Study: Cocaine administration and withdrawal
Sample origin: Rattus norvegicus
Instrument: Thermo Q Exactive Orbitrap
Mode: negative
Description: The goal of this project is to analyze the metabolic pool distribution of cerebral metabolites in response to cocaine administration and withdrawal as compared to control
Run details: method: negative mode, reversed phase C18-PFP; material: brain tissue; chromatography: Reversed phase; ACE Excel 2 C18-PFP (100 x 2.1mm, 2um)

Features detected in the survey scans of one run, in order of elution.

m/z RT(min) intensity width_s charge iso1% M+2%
618.8 5.65 3.5e4 2 - - -
883.4 5.65 3.1e4 7 1 73 -
347.4 5.65 2.7e4 7 - - -
855.4 5.65 2.7e4 4 - - -
798.4 5.65 1.5e4 4 1 35 -
773.5 5.65 1.5e4 3 - - -
785.5 5.65 1.3e4 2 - - -
620.9 5.65 1.2e4 2 - - -
641.0 5.65 1.1e4 4 - - -
631.7 5.65 1.0e4 4 - - -
942.0 5.65 8.5e3 5 - - -
679.9 5.65 7.9e3 6 - - -
228.5 5.65 7.7e3 2 - - -
815.5 5.65 7.4e3 2 - - -
702.6 5.65 6.8e3 5 - - -
736.5 5.66 2.9e4 6 1 53 -
502.4 5.66 2.2e4 2 1 35 -
915.2 5.66 1.9e4 6 - - -
508.6 5.66 1.9e4 3 - - -
609.2 5.66 1.1e4 3 1 64 -
499.0 5.66 8.3e3 6 - - -
700.6 5.66 7.9e3 6 - - -
474.5 5.66 7.9e3 6 - - -
813.8 5.66 6.7e3 4 - - -
392.3 5.66 4.5e4 4 - - -
979.4 5.66 4.4e4 1 1 46 -
583.9 5.66 4.3e4 2 1 40 -
658.9 5.66 3.9e4 4 - - -
381.0 5.66 3.8e4 2 - - -
543.8 5.66 3.7e4 2 1 39 -
289.3 5.66 3.0e4 2 - - -
348.6 5.66 2.7e4 2 1 34 -
325.3 5.66 2.0e4 10 - - -
689.8 5.66 1.6e4 3 - - -
654.8 5.66 1.5e4 2 - - -
455.4 5.66 1.3e4 3 - - -
668.1 5.66 1.2e4 2 - - -
229.2 5.66 1.1e4 3 - - -
290.4 5.66 1.0e4 2 - - -
665.8 5.66 9.6e3 2 - - -
383.4 5.66 5.6e3 3 - - -
271.3 5.67 1.6e4 2 - - -
918.5 5.67 1.4e4 2 1 50 -
677.5 5.67 1.3e4 6 - - -
324.4 5.67 1.3e4 5 - - -
947.7 5.67 1.3e4 4 - - -
161.1 5.67 8.8e3 3 - - -
158.1 5.67 7.6e3 2 - - -
996.3 5.67 7.6e3 4 - - -
181.0 5.67 7.1e3 5 - - -
961.1 5.67 6.5e3 6 - - -
421.5 5.67 6.5e3 3 - - -
971.3 5.68 3.5e4 1 1 51 -
637.5 5.68 2.9e4 3 - - -
575.9 5.68 2.7e4 6 - - -
931.2 5.68 2.3e4 3 - - -
912.3 5.68 1.6e4 5 - - -
352.4 5.68 1.3e4 5 - - -
954.5 5.68 1.0e4 2 - - -
705.6 5.68 9.3e3 4 - - -
602.7 5.68 8.3e3 3 - - -
598.0 5.68 7.1e3 6 - - -
491.3 5.68 6.6e3 2 - - -
945.2 5.68 3.8e4 2 1 33 -
637.9 5.68 3.2e4 2 1 43 -
407.1 5.68 2.8e4 2 - - -
394.2 5.68 2.5e4 3 - - -
784.3 5.68 1.9e4 4 - - -
558.1 5.68 1.9e4 2 - - -
539.2 5.68 1.7e4 2 - - -
985.1 5.68 1.6e4 2 - - -
528.2 5.68 1.5e4 2 - - -
653.0 5.68 1.3e4 2 - - -
745.6 5.68 1.1e4 9 - - -
417.3 5.68 8.1e3 6 - - -
966.4 5.68 7.8e3 4 - - -
571.4 5.68 6.7e3 3 - - -
516.4 5.68 6.6e3 3 - - -
384.5 5.68 6.2e3 3 - - -
975.3 5.68 6.1e3 3 - - -
590.0 5.68 5.7e3 2 - - -
905.1 5.69 2.7e4 4 1 31 -
407.4 5.69 2.4e4 2 - - -
687.5 5.69 2.2e4 3 - - -
637.0 5.69 1.8e4 3 - - -
674.1 5.69 1.7e4 4 - - -
651.7 5.69 1.1e4 4 - - -
641.6 5.69 9.9e3 5 - - -
783.0 5.69 8.8e3 3 - - -
994.5 5.69 8.3e3 5 1 69 -
429.0 5.69 7.9e3 8 - - -
788.6 5.69 7.6e3 4 - - -
373.1 5.69 7.5e3 5 - - -
530.4 5.69 7.2e3 4 - - -
823.6 5.69 6.9e3 3 - - -
835.6 5.70 3.1e4 7 - - -
327.3 5.70 2.2e4 2 1 29 -
636.2 5.70 1.7e4 3 - - -
686.4 5.70 1.6e4 4 - - -
915.8 5.70 1.6e4 3 - - -
577.0 5.70 1.1e4 4 - - -
806.3 5.70 1.1e4 5 - - -
433.4 5.70 1.0e4 4 - - -
924.9 5.70 6.0e3 3 - - -
939.3 5.70 5.6e3 4 - - -
836.6 5.70 3.4e4 6 1 41 -
818.2 5.70 2.4e4 3 - - -
897.4 5.70 1.9e4 5 - - -
965.0 5.70 1.4e4 3 - - -
807.3 5.70 1.3e4 3 1 47 -
792.7 5.70 1.0e4 3 - - -
864.5 5.70 7.7e3 5 - - -
922.6 5.70 6.3e3 3 - - -
367.3 5.70 5.6e3 3 - - -
898.1 5.71 1.9e4 2 - - -
899.5 5.71 1.6e4 2 - - -
881.5 5.71 1.5e4 3 - - -
601.6 5.71 1.2e4 3 - - -
672.4 5.71 1.1e4 3 - - -
849.5 5.71 1.1e4 4 - - -
690.6 5.71 9.3e3 3 - - -
828.3 5.71 7.0e3 3 - - -
692.7 5.71 5.7e3 3 - - -
888.5 5.72 3.3e4 3 - - -
820.2 5.72 2.3e4 3 - - -
932.5 5.72 1.4e4 3 - - -
542.1 5.72 1.0e4 4 - - -
377.3 5.72 9.4e3 4 - - -
370.5 5.72 7.6e3 3 - - -
651.9 5.72 7.5e3 5 - - -
664.3 5.72 7.3e3 3 - - -
335.4 5.72 4.2e4 2 - - -
563.4 5.72 3.5e4 4 - - -
245.3 5.72 2.7e4 2 1 15 -
536.1 5.72 2.4e4 3 - - -
399.1 5.72 1.3e4 5 - - -
501.4 5.72 1.1e4 3 - - -
912.0 5.72 9.4e3 3 - - -
735.5 5.72 8.6e3 6 - - -
797.0 5.73 1.9e4 8 - - -
385.3 5.73 1.3e4 3 - - -
666.4 5.73 9.8e3 6 - - -
882.8 5.73 9.7e3 3 - - -
546.3 5.73 8.9e3 2 - - -
642.0 5.73 8.0e3 3 - - -
431.4 5.73 5.7e3 5 - - -
540.3 5.73 5.4e3 8 - - -
634.5 5.74 3.5e4 4 - - -
300.6 5.74 2.5e4 4 - - -
500.3 5.74 1.6e4 3 - - -
357.2 5.74 1.0e4 9 - - -
522.4 5.74 1.0e4 5 - - -
251.3 5.75 4.3e4 4 - - -
325.0 5.75 3.0e4 7 - - -
676.2 5.75 1.8e4 3 - - -
353.3 5.75 1.4e4 5 - - -
584.9 5.75 9.8e3 4 - - -
615.5 5.75 7.2e3 2 - - -
607.9 5.75 1.5e4 4 - - -
396.7 5.75 1.2e4 3 - - -
587.6 5.75 1.2e4 5 - - -
401.0 5.75 1.1e4 4 - - -
810.6 5.75 1.1e4 6 - - -
578.4 5.75 9.8e3 3 - - -
363.3 5.75 6.8e3 4 - - -
187.0 5.75 6.6e3 12 - - -
808.5 5.75 6.2e3 4 - - -
457.5 5.75 5.9e3 2 - - -
586.3 5.75 5.5e3 5 - - -
694.8 5.76 4.2e4 3 - - -
693.2 5.76 2.8e4 5 - - -
588.4 5.76 2.7e4 2 1 38 -
576.5 5.76 1.2e4 3 - - -
349.2 5.76 1.1e4 3 - - -
368.3 5.76 9.3e3 3 - - -
229.1 5.76 5.8e3 3 - - -
336.4 5.77 3.4e4 4 1 26 -
861.7 5.77 2.8e4 2 - - -
658.1 5.77 2.2e4 3 - - -
693.5 5.77 2.2e4 5 - - -
609.0 5.77 2.2e4 6 - - -
496.4 5.77 1.9e4 3 1 34 -
631.3 5.77 1.7e4 6 - - -
986.1 5.77 1.3e4 6 - - -
734.6 5.77 1.2e4 5 - - -
668.7 5.77 1.1e4 6 - - -
577.6 5.77 1.0e4 2 - - -
625.8 5.77 1.0e4 3 - - -
939.3 5.77 7.9e3 3 - - -
466.4 5.78 2.0e4 3 - - -
550.6 5.78 1.5e4 4 - - -
997.2 5.78 1.4e4 3 - - -
709.8 5.78 1.1e4 5 - - -
707.3 5.78 9.1e3 4 - - -
553.5 5.78 6.4e3 3 - - -
922.3 5.78 6.4e3 2 - - -
964.0 5.78 6.3e3 8 - - -
233.2 5.78 5.8e3 7 - - -
685.7 5.78 4.6e4 4 - - -
433.4 5.78 3.6e4 2 1 44 -
820.1 5.78 2.8e4 2 - - -
663.0 5.78 2.3e4 3 - - -
554.3 5.78 2.0e4 2 1 37 -
707.7 5.78 1.5e4 5 - - -
398.5 5.78 1.3e4 5 - - -
551.4 5.78 1.1e4 3 - - -
960.8 5.78 1.0e4 5 - - -
713.5 5.78 1.0e4 3 - - -
706.7 5.78 9.7e3 5 - - -
535.7 5.78 9.1e3 3 - - -
709.3 5.78 8.8e3 7 - - -
443.5 5.78 8.7e3 3 - - -
197.1 5.78 7.3e3 8 - - -
552.4 5.78 7.0e3 6 - - -
887.4 5.78 6.9e3 4 - - -
747.6 5.78 5.7e3 7 - - -
601.9 5.79 4.3e4 2 - - -
663.8 5.79 3.3e4 3 - - -
565.3 5.79 3.1e4 2 - - -
664.8 5.79 3.0e4 2 1 36 -
374.2 5.79 3.0e4 4 - - -
239.3 5.79 2.5e4 2 - - -
647.7 5.79 2.4e4 6 - - -
397.2 5.79 2.2e4 2 - - -
404.4 5.79 1.9e4 3 - - -
416.7 5.79 1.9e4 2 - - -
555.7 5.79 1.7e4 4 - - -
393.5 5.79 1.6e4 3 - - -
751.0 5.79 1.6e4 3 - - -
699.5 5.79 1.6e4 5 - - -
113.0 5.79 1.5e4 5 - - -
501.3 5.79 1.4e4 5 - - -
694.4 5.79 1.2e4 4 - - -
676.9 5.79 1.1e4 3 - - -
267.3 5.79 1.1e4 3 - - -
916.9 5.79 1.1e4 3 - - -
201.2 5.79 1.0e4 5 - - -
296.4 5.79 9.6e3 3 - - -
923.3 5.79 9.4e3 3 - - -
557.2 5.79 9.3e3 2 - - -
400.5 5.79 8.6e3 2 - - -
842.4 5.79 8.4e3 3 - - -
616.3 5.79 7.6e3 4 - - -
827.9 5.79 6.2e3 3 - - -
403.4 5.80 4.0e4 5 - - -
926.9 5.80 2.6e4 2 - - -
849.6 5.80 2.2e4 4 1 61 -
837.2 5.80 2.0e4 5 1 69 -
773.7 5.80 1.9e4 3 - - -
851.5 5.80 1.8e4 3 1 56 -
405.4 5.80 1.8e4 3 - - -
286.3 5.80 1.7e4 1 - - -
373.4 5.80 1.6e4 4 - - -
719.7 5.80 1.5e4 3 - - -
610.1 5.80 1.3e4 4 - - -
293.3 5.80 1.3e4 5 - - -
677.9 5.80 1.0e4 2 - - -
670.9 5.80 9.9e3 3 - - -
437.4 5.80 9.9e3 6 - - -
965.9 5.80 9.9e3 6 - - -
411.3 5.80 9.6e3 3 - - -
823.8 5.80 9.5e3 3 1 48 -
243.3 5.80 9.2e3 5 - - -
701.8 5.80 8.6e3 6 - - -
159.1 5.80 7.6e3 2 - - -
529.2 5.80 7.6e3 3 - - -
467.1 5.80 7.5e3 3 - - -
734.9 5.80 7.0e3 3 - - -
271.1 5.80 7.0e3 3 - - -
703.7 5.80 7.0e3 4 - - -
854.5 5.80 6.9e3 5 - - -
231.2 5.80 6.8e3 2 - - -
819.3 5.80 2.6e4 5 - - -
807.1 5.80 2.1e4 3 - - -
981.6 5.80 1.9e4 2 1 53 -
460.4 5.80 1.8e4 3 - - -
744.6 5.80 1.7e4 2 - - -
751.8 5.80 1.6e4 2 - - -
632.0 5.80 1.3e4 7 - - -
803.7 5.80 1.2e4 5 1 76 -
261.3 5.80 1.1e4 5 - - -
986.6 5.80 9.4e3 4 - - -
360.4 5.80 8.2e3 4 - - -
973.7 5.80 8.2e3 6 - - -
653.4 5.80 7.6e3 7 - - -
996.0 5.80 7.2e3 2 - - -
813.7 5.80 6.3e3 3 - - -
465.5 5.80 5.9e3 8 - - -
438.4 5.80 5.9e3 6 - - -
844.7 5.80 5.4e3 4 - - -
890.2 5.81 4.6e4 11 - - -
728.8 5.81 1.7e4 5 - - -
791.6 5.81 1.6e4 4 - - -
940.1 5.81 1.5e4 3 - - -
686.7 5.81 1.3e4 6 - - -
933.7 5.81 1.2e4 2 - - -
911.4 5.81 1.2e4 4 - - -
912.4 5.81 1.1e4 4 - - -
927.6 5.81 1.1e4 4 - - -
964.5 5.81 9.8e3 3 - - -
826.2 5.81 9.8e3 2 - - -
937.8 5.81 9.5e3 3 - - -
783.6 5.81 9.4e3 4 - - -
951.2 5.81 8.7e3 9 - - -
754.7 5.81 8.1e3 5 - - -
983.4 5.81 7.4e3 4 - - -
536.7 5.81 5.5e3 5 - - -
459.4 5.82 3.4e4 5 - - -
834.4 5.82 3.1e4 8 - - -
925.8 5.82 2.2e4 5 - - -
745.6 5.82 1.3e4 14 - - -
840.8 5.82 1.1e4 2 - - -
636.2 5.82 1.1e4 2 - - -
606.0 5.82 1.1e4 2 - - -
677.4 5.82 1.0e4 3 - - -
822.3 5.82 1.0e4 10 1 35 -
678.9 5.82 9.5e3 5 - - -
985.6 5.82 8.3e3 6 - - -
681.8 5.82 7.8e3 9 - - -
378.3 5.82 6.1e3 3 - - -
953.3 5.82 6.0e3 3 - - -
901.3 5.82 3.9e4 5 - - -
888.4 5.82 3.1e4 13 - - -
630.6 5.82 2.7e4 6 - - -
915.3 5.82 2.5e4 4 - - -
713.5 5.82 1.8e4 8 - - -
918.8 5.82 1.7e4 4 - - -
744.5 5.82 1.6e4 15 - - -
917.4 5.82 1.3e4 2 - - -
857.3 5.82 1.3e4 7 - - -
702.8 5.82 1.3e4 4 - - -
684.6 5.82 1.1e4 6 - - -
667.6 5.82 1.0e4 12 - - -
962.4 5.82 9.3e3 7 - - -
706.5 5.82 7.9e3 3 - - -
742.7 5.82 7.1e3 5 - - -
896.8 5.83 2.6e4 6 - - -
712.1 5.83 1.8e4 2 - - -
643.6 5.83 1.6e4 3 - - -
923.9 5.83 1.4e4 7 - - -
700.6 5.83 1.2e4 7 - - -
504.6 5.83 1.1e4 2 - - -
972.3 5.83 1.1e4 3 - - -
975.0 5.83 8.0e3 4 - - -
827.4 5.83 7.7e3 3 - - -
823.2 5.83 7.5e3 4 - - -
988.0 5.83 7.5e3 2 - - -
515.4 5.83 6.9e3 4 - - -
617.6 5.83 6.8e3 4 - - -
942.8 5.83 6.6e3 3 - - -
807.5 5.83 6.6e3 6 - - -
249.1 5.83 6.2e3 3 - - -
625.6 5.83 5.9e3 3 - - -
273.2 5.84 3.8e4 2 1 22 -
382.4 5.84 3.7e4 3 - - -
227.2 5.84 3.0e4 2 - - -
631.1 5.84 2.0e4 3 - - -
369.1 5.84 1.8e4 3 - - -
881.3 5.84 1.6e4 3 1 65 -
900.3 5.84 1.5e4 6 - - -
939.1 5.84 1.4e4 3 - - -
994.4 5.84 1.1e4 4 - - -
968.5 5.84 1.1e4 13 - - -
361.4 5.84 7.9e3 4 - - -
775.8 5.84 7.8e3 10 - - -
856.8 5.84 7.3e3 2 - - -
618.5 5.84 7.1e3 7 - - -
784.5 5.84 6.8e3 9 - - -
412.6 5.84 5.7e3 4 - - -
736.7 5.84 5.6e3 2 - - -
936.4 5.84 5.4e3 5 - - -
836.4 5.84 2.2e4 8 - - -
673.6 5.84 2.0e4 3 - - -
644.2 5.84 1.8e4 8 - - -
567.9 5.84 1.5e4 3 - - -
443.5 5.84 1.2e4 5 - - -
448.5 5.84 1.1e4 4 - - -
379.3 5.84 1.1e4 3 - - -
621.1 5.84 1.0e4 3 - - -
671.9 5.84 9.8e3 5 - - -
966.3 5.84 8.6e3 5 - - -
970.2 5.84 8.5e3 9 - - -
506.6 5.84 7.0e3 6 - - -
381.4 5.84 6.1e3 12 - - -
570.1 5.85 4.3e4 2 1 39 -
314.2 5.85 2.1e4 4 - - -
569.4 5.85 2.0e4 2 - - -
327.2 5.85 1.8e4 3 - - -
928.1 5.85 1.7e4 6 1 75 -
710.6 5.85 1.5e4 3 - - -
326.4 5.85 1.5e4 3 - - -
956.6 5.85 1.4e4 8 - - -
938.1 5.85 1.2e4 8 - - -
519.4 5.85 1.2e4 2 - - -
348.3 5.85 8.3e3 7 - - -
984.8 5.85 8.1e3 13 - - -
598.7 5.85 7.2e3 2 - - -
690.8 5.85 6.7e3 7 - - -
657.6 5.86 2.0e4 10 - - -
848.3 5.86 1.1e4 10 - - -
